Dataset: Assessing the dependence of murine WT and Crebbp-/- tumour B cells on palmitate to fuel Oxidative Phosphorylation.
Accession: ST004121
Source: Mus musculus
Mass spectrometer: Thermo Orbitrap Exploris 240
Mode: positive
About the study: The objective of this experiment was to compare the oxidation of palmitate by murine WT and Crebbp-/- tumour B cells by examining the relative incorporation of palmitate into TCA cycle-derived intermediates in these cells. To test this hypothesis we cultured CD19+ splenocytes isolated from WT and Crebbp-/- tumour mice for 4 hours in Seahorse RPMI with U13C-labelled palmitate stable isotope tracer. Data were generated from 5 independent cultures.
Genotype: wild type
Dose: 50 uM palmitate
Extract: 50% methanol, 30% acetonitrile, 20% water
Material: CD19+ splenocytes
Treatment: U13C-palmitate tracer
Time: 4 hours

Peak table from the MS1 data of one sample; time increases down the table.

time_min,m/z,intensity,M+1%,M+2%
2.57,432.280,5.3e4,-,-
2.57,832.242,4.6e4,-,-
2.57,770.562,4.4e4,-,-
2.59,123.092,6.3e5,-,-
2.59,178.159,4.3e5,-,-
2.59,336.181,2.1e5,27,-
2.59,86.097,1.9e5,-,-
2.59,165.102,1.9e5,-,-
2.59,265.118,1.6e5,-,-
2.59,438.379,1.4e5,-,-
2.59,144.982,1.3e5,-,-
2.59,111.055,1.3e5,-,-
2.59,266.233,1.3e5,-,-
2.59,254.150,1.2e5,-,-
2.59,133.076,8.0e4,-,-
2.59,452.395,7.9e4,-,-
2.59,189.139,7.7e4,-,-
2.59,758.222,7.6e4,-,-
2.59,492.187,7.3e4,-,-
2.59,133.079,6.4e4,-,-
2.59,478.171,6.2e4,-,-
2.59,79.029,6.1e4,-,-
2.59,336.311,6.1e4,-,-
2.59,426.241,5.7e4,-,-
2.59,264.159,5.3e4,-,-
2.59,410.218,4.3e4,-,-
2.60,318.359,1.0e6,-,-
2.60,244.191,1.0e6,13,-
2.60,707.428,9.3e5,32,-
2.60,416.396,8.2e5,-,-
2.60,735.459,7.4e5,40,-
2.60,313.176,7.2e5,21,-
2.60,226.180,7.0e5,-,-
2.60,546.354,6.5e5,27,-
2.60,168.123,5.9e5,-,-
2.60,438.298,4.4e5,-,-
2.60,480.345,3.6e5,-,-
2.60,193.134,3.5e5,-,-
2.60,537.166,3.0e5,-,-
2.60,221.170,2.9e5,-,-
